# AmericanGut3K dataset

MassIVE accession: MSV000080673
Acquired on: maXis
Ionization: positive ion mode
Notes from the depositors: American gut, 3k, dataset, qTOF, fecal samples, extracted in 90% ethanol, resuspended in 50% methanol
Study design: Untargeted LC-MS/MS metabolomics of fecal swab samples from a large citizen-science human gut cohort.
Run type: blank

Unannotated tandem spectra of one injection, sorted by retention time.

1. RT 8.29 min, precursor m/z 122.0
122.0 999
122.0 35
122.1 40
122.3 30

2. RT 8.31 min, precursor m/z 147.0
122.0 52
123.0 31
124.0 999
134.0 555
147.0 340

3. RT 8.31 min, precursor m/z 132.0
122.0 999
123.0 43
124.0 67
132.0 201
132.1 124

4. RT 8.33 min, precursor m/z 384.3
83.1 48
92.1 42
133.1 54
137.0 40
159.1 48
212.1 48
213.2 64
232.2 46
235.0 60
262.3 54
287.2 38
306.4 50
321.3 72
338.3 132
339.4 42
341.2 68
343.9 44
347.0 40
362.8 36
384.2 52
384.3 999

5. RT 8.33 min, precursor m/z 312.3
144.1 64
193.1 58
200.1 96
212.2 106
214.6 141
217.1 83
225.1 90
255.1 70
270.3 77
270.9 51
292.9 64
293.2 115
310.3 131
312.2 58
312.3 999

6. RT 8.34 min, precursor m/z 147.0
122.0 55
123.0 54
124.0 999
133.0 31
134.0 258
147.0 298

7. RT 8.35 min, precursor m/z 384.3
122.1 31
135.0 23
149.1 20
177.0 30
184.2 47
185.9 18
187.1 23
188.3 19
261.3 29
263.4 18
279.0 21
283.1 20
288.2 35
295.2 22
322.3 27
332.0 22
335.3 23
338.3 61
339.3 19
384.3 36
384.3 999
384.6 19

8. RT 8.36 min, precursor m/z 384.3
83.1 21
92.1 27
163.2 38
214.1 40
216.7 30
230.6 58
231.1 28
237.1 28
297.3 31
338.3 157
351.0 22
360.3 28
381.9 27
382.3 27
382.5 27
384.3 999

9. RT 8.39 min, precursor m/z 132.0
86.1 133
122.0 999
123.9 33
132.0 408

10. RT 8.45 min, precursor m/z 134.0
87.1 60
89.1 51
107.1 45
124.0 999
125.0 56
132.0 45
134.0 347
134.1 641

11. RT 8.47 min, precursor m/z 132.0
86.1 195
122.0 999
132.0 392
132.1 67

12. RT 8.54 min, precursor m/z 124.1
82.8 19
82.9 22
83.1 44
101.9 16
105.9 15
116.0 27
124.0 543
124.1 999

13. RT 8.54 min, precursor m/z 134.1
79.1 61
105.0 66
111.3 121
124.0 999
132.0 72
134.0 589
134.1 570

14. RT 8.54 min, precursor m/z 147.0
122.0 49
123.0 56
124.0 999
125.0 41
134.0 442
147.0 327

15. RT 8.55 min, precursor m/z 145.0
122.0 999
132.0 429
145.0 419

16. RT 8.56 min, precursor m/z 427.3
80.9 69
111.1 83
161.0 83
163.0 86
165.1 86
188.2 66
191.2 86
195.0 55
229.2 80
279.1 62
326.7 73
341.0 73
341.2 90
348.8 93
374.3 111
387.0 66
424.9 62
425.4 194
427.1 55
427.1 90
427.3 999

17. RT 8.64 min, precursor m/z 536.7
99.1 199
117.1 782
153.1 122
173.1 149
175.1 411
181.0 154
186.1 221
191.6 127
233.7 181
281.3 176
282.3 999
283.3 226
291.2 190
299.3 534
306.0 131
355.1 158
357.1 131
371.1 136
371.2 127
407.3 172
490.3 145
534.3 158

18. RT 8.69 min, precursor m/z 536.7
81.0 112
82.0 77
117.1 256
175.1 197
176.1 110
186.1 123
187.1 105
204.1 95
215.2 166
265.1 74
281.3 227
282.3 999
283.3 171
286.0 92
299.3 299
331.2 79
367.3 112
372.1 79
493.0 82
533.4 118
533.4 92
536.3 115

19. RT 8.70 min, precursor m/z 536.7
80.9 140
87.0 108
99.1 104
108.1 122
157.1 176
175.1 187
186.1 420
201.0 108
215.1 313
233.2 144
236.0 126
244.2 349
244.7 133
281.0 115
281.3 180
282.3 999
283.3 133
299.3 550
453.8 165
489.8 101
503.3 104
533.4 180

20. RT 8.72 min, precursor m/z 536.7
99.1 212
100.1 96
111.1 87
117.1 356
123.1 102
157.6 159
165.1 96
175.1 191
180.1 99
205.1 117
207.1 114
254.2 90
273.2 123
273.8 105
281.3 206
282.3 999
283.3 407
299.1 114
299.3 194
300.3 111
349.3 105
520.5 96

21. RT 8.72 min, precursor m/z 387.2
81.1 77
86.7 102
141.1 52
146.9 66
147.1 49
179.0 91
184.5 93
185.1 71
195.1 96
213.2 63
227.0 66
339.4 104
341.2 96
369.4 96
370.2 63
371.3 63
385.3 145
385.3 104
385.3 60
387.1 63
387.2 999
387.3 85

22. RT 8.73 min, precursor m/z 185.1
118.0 111
139.1 57
142.1 108
142.2 187
143.1 114
156.0 79
182.4 60
185.1 999
185.1 86

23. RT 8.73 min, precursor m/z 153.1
124.1 40
153.1 121
153.1 999

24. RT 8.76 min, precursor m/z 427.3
83.1 81
117.1 97
135.1 119
184.9 66
205.0 72
234.9 69
255.1 60
257.1 78
291.2 97
309.2 78
327.1 60
365.2 75
385.8 72
391.7 66
398.4 78
415.6 85
424.5 56
425.1 75
425.2 119
425.3 97
427.2 88
427.3 999

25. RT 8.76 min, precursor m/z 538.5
87.0 98
89.1 84
113.1 90
115.1 73
117.1 79
161.1 70
162.5 76
175.2 79
256.3 81
261.1 73
282.3 999
283.3 261
299.3 152
352.2 73
363.9 67
417.3 73
436.2 84
495.4 67
522.5 81
535.5 76
536.9 93
538.5 109

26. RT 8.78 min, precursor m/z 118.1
99.0 46
100.1 75
101.1 55
108.9 50
118.1 999
118.1 73

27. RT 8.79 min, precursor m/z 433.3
119.1 65
165.0 199
165.2 48
175.2 42
179.0 300
181.0 74
184.9 61
195.0 173
197.0 118
199.0 44
213.0 254
229.0 59
249.1 83
265.1 101
267.1 74
281.1 77
285.8 48
363.2 66
414.3 53
431.3 105
433.2 59
433.3 999

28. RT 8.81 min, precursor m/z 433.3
99.0 86
148.1 51
164.4 52
165.0 91
167.0 51
179.0 186
181.0 283
195.0 404
197.0 91
199.0 51
211.0 145
213.0 171
214.0 92
229.0 88
249.1 52
263.1 151
281.1 194
282.1 55
283.1 88
333.2 72
431.3 69
433.3 999

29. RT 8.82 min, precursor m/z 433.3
135.1 35
165.0 159
179.0 219
180.0 65
181.0 70
183.0 37
195.0 162
197.0 39
197.0 127
199.0 53
211.0 109
213.0 123
214.0 47
215.0 75
229.0 85
249.1 36
267.1 38
281.1 40
283.1 47
297.1 60
433.2 34
433.3 999

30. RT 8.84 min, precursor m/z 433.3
165.0 105
166.0 54
179.0 161
180.0 83
181.0 107
183.0 30
195.0 186
196.0 52
197.0 88
197.0 120
199.0 35
211.0 46
213.0 137
215.0 40
229.0 89
249.1 33
265.1 29
267.1 58
281.1 67
283.1 44
433.2 43
433.3 999

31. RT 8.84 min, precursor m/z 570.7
117.1 173
146.1 303
161.1 169
171.8 135
175.1 173
189.1 139
215.1 156
228.8 143
229.1 152
237.1 190
246.0 139
247.8 169
255.2 185
306.0 169
383.3 223
511.3 143
551.4 135
568.4 143
568.6 430
570.5 181
570.7 999
571.0 986

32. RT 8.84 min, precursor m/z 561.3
81.0 108
115.1 78
117.1 151
175.1 124
183.1 85
186.1 110
233.2 82
244.0 71
273.2 66
282.3 119
310.3 300
371.2 94
380.3 124
381.2 69
391.9 69
409.3 76
457.3 69
505.3 105
516.3 131
559.4 431
559.5 151
561.3 999

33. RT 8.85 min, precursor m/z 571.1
80.9 83
81.0 164
138.0 106
168.0 81
186.1 342
186.6 86
200.1 143
229.1 93
242.3 83
245.2 131
249.0 81
282.3 86
425.8 81
453.2 81
518.3 86
545.4 86
568.4 126
568.6 148
570.7 775
571.1 999
571.4 695
571.4 83

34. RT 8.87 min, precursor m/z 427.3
101.1 72
111.1 81
156.1 81
184.1 137
190.9 62
197.1 53
201.0 66
214.1 87
281.8 53
306.9 109
351.1 75
386.8 81
389.0 69
409.1 81
425.1 100
425.5 69
427.3 328
427.3 999
427.5 59

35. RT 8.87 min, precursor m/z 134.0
105.1 38
112.3 45
122.0 99
123.0 93
124.0 999
125.0 56
133.7 74
134.0 285
134.1 30
134.1 383

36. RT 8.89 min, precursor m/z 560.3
84.0 985
91.0 233
117.1 999
168.1 328
175.1 438
186.6 253
190.9 342
197.1 342
215.1 438
223.1 212
233.0 226
233.2 527
262.8 274
283.2 274
344.8 226
523.4 233
542.8 219
557.4 239
560.3 226
560.3 219
560.4 472
560.5 301

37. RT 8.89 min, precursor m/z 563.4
81.0 75
117.1 211
186.1 63
191.1 61
215.1 113
215.1 116
215.7 81
247.8 61
281.3 68
282.3 311
299.3 93
302.7 166
310.3 460
322.2 124
344.6 88
351.7 61
507.2 64
515.3 134
560.4 122
560.5 72
561.3 999
563.4 145

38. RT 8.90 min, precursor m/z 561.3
81.0 101
140.0 83
157.1 94
175.1 106
186.1 111
209.1 86
215.2 139
233.2 142
247.8 134
282.3 215
291.2 83
310.3 387
345.3 86
409.3 170
498.2 86
515.3 182
525.4 94
559.4 842
559.5 473
559.7 104
561.3 999
561.4 157

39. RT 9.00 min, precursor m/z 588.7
117.1 901
157.1 365
175.1 682
186.1 487
215.1 365
228.8 426
244.7 390
267.2 390
267.2 402
273.2 694
273.7 487
303.4 402
310.3 658
412.3 365
487.8 378
499.3 378
531.3 439
558.0 682
586.0 512
587.0 682
588.4 572
588.6 999

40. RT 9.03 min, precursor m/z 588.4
81.0 420
117.1 793
175.1 404
215.1 508
226.3 270
249.0 278
259.1 293
302.2 539
311.3 270
334.2 270
343.2 278
351.2 333
385.4 285
467.4 389
526.1 325
545.8 436
558.0 420
584.6 341
586.0 714
588.4 642
588.5 404
588.6 999

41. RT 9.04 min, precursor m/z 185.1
83.1 71
121.1 45
125.1 47
143.0 32
144.0 64
161.9 47
166.1 77
167.1 107
180.0 75
184.9 43
185.0 62
185.1 34
185.1 999

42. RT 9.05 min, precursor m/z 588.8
81.0 227
87.0 418
117.1 330
175.1 247
175.6 131
186.1 135
204.2 143
215.2 291
228.5 135
228.8 155
229.5 167
233.2 135
247.2 163
310.3 354
344.6 163
438.3 139
505.3 191
578.9 183
585.7 135
587.0 306
588.4 295
588.6 999

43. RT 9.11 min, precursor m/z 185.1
114.1 66
126.1 78
162.0 46
164.5 60
167.1 44
185.1 60
185.1 999

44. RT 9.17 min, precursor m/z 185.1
121.1 60
130.1 54
139.0 112
142.2 78
161.9 109
164.0 69
167.1 130
185.1 78
185.1 999

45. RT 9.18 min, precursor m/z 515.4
181.1 53
183.1 47
184.0 49
191.1 73
194.1 40
223.2 109
255.2 42
277.0 71
283.1 47
284.2 55
306.0 51
328.2 91
332.2 69
358.9 40
372.2 51
412.3 75
512.4 53
512.5 64
513.4 100
515.4 999
515.5 53
515.5 53

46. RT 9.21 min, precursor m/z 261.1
140.9 77
149.1 60
190.2 58
259.1 51
259.2 48
261.1 99
261.1 999

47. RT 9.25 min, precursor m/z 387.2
75.0 67
127.1 60
133.1 58
147.1 55
157.1 60
205.2 71
208.9 55
219.1 64
248.1 53
255.0 53
283.1 101
321.0 55
340.4 58
340.6 60
341.2 168
342.2 55
368.0 60
371.2 51
385.3 474
387.1 74
387.2 999
387.2 175

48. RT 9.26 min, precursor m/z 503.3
114.1 66
117.1 51
121.1 53
177.1 44
240.2 92
256.1 53
277.1 62
286.8 70
337.0 70
339.2 68
343.2 44
379.9 59
415.2 114
457.3 172
458.3 51
464.8 51
482.5 53
500.4 46
501.3 207
503.2 48
503.2 70
503.3 999

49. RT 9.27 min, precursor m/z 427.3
122.0 50
138.0 55
164.1 43
175.0 47
178.8 35
200.0 32
222.9 42
249.1 35
258.9 35
291.1 39
343.2 27
354.3 34
381.3 31
382.4 32
383.1 34
402.1 34
425.0 29
425.3 47
425.4 53
427.2 69
427.3 999
427.5 71

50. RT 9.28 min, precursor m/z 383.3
87.0 117
89.1 76
181.1 107
203.1 134
205.1 74
211.2 71
217.1 66
277.1 63
293.2 79
295.1 74
338.3 289
339.3 107
339.4 99
353.1 76
374.2 81
381.2 129
381.3 96
381.3 89
383.1 91
383.3 999
383.3 81
383.4 68

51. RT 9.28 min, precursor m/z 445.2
147.0 35
161.1 32
167.0 44
254.0 39
273.1 64
279.1 41
305.9 42
353.2 34
399.2 37
399.2 177
405.0 34
406.1 65
440.6 35
442.1 50
442.6 35
443.2 65
443.3 228
443.3 640
445.0 60
445.2 999
445.3 97
445.4 72

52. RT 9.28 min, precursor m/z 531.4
98.9 53
171.0 67
190.9 78
215.2 58
231.1 70
239.0 56
244.1 70
299.2 56
301.2 58
307.1 89
328.9 89
362.0 83
389.2 78
393.2 56
450.5 72
528.4 56
529.3 100
529.4 95
529.5 58
531.3 114
531.3 231
531.4 999

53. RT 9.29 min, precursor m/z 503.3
111.0 36
132.1 37
169.0 68
319.3 40
330.2 44
333.1 37
337.0 59
337.0 36
350.8 44
355.3 50
359.2 53
387.2 36
439.0 37
457.3 86
465.3 40
483.3 47
495.8 61
501.0 65
501.3 197
503.3 999
503.4 70
503.5 78

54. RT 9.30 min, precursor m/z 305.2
80.9 69
108.0 69
119.1 69
151.0 40
157.1 71
159.1 76
182.1 53
182.1 53
188.0 38
217.2 67
242.1 45
247.1 69
263.1 96
283.9 51
303.1 243
303.3 60
305.2 999
305.2 53

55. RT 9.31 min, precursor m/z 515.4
91.0 38
111.1 43
115.1 50
172.1 38
182.0 80
185.0 47
190.9 93
200.8 40
206.1 78
290.8 40
294.1 53
302.9 38
308.8 40
345.9 43
369.2 40
477.8 48
508.8 43
512.4 93
512.5 141
512.8 47
513.3 40
515.4 999

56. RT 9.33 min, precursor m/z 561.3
91.0 77
139.1 71
139.1 67
142.4 92
177.1 77
277.2 63
281.3 178
282.3 999
299.3 130
299.9 71
309.3 138
310.3 882
327.3 109
469.0 67
507.3 77
515.3 101
515.3 65
559.2 73
559.4 961
559.5 480
561.3 957
561.4 245

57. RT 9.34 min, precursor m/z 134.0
123.0 53
124.0 999
134.0 407
134.1 242

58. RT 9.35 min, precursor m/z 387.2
78.9 69
80.9 69
87.0 52
158.1 38
166.1 42
185.0 41
193.2 38
221.1 38
241.0 36
255.1 39
271.0 39
280.2 38
322.3 52
324.3 36
341.2 160
342.2 59
384.7 46
385.2 75
385.3 306
387.2 999
387.2 150
387.3 82

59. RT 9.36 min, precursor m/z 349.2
104.0 105
119.0 79
131.0 86
151.0 95
168.0 60
181.1 76
183.2 70
194.2 146
196.1 60
207.1 54
211.1 82
215.0 95
237.1 57
242.1 60
313.3 63
331.1 70
331.2 73
331.3 89
333.2 247
340.5 114
347.2 320
349.2 999

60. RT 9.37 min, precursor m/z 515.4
79.1 36
157.0 54
180.9 56
186.1 36
186.9 36
190.9 100
207.1 38
231.8 36
235.0 38
237.1 36
244.2 47
284.3 36
293.1 36
298.2 48
338.3 57
347.1 45
349.2 50
437.2 38
496.3 44
512.5 124
513.3 42
515.4 999

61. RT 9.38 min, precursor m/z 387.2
85.1 48
89.1 38
147.1 24
178.9 33
189.1 23
191.0 25
215.1 25
217.1 27
221.0 27
221.0 27
221.0 45
241.2 28
264.2 23
313.0 37
322.3 31
339.3 84
342.8 49
365.5 46
385.2 94
385.3 240
385.3 114
387.2 999

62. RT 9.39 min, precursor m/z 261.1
170.6 85
186.1 48
205.1 42
218.1 50
224.9 54
244.0 44
261.0 44
261.1 999
261.2 41

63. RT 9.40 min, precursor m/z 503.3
89.0 35
99.0 60
107.0 39
184.1 35
333.1 39
337.1 34
399.2 35
411.2 37
426.7 37
457.3 148
458.3 35
459.3 76
484.3 48
500.3 46
501.3 108
501.4 102
503.0 43
503.2 51
503.3 999
503.4 49
503.4 52
503.5 49
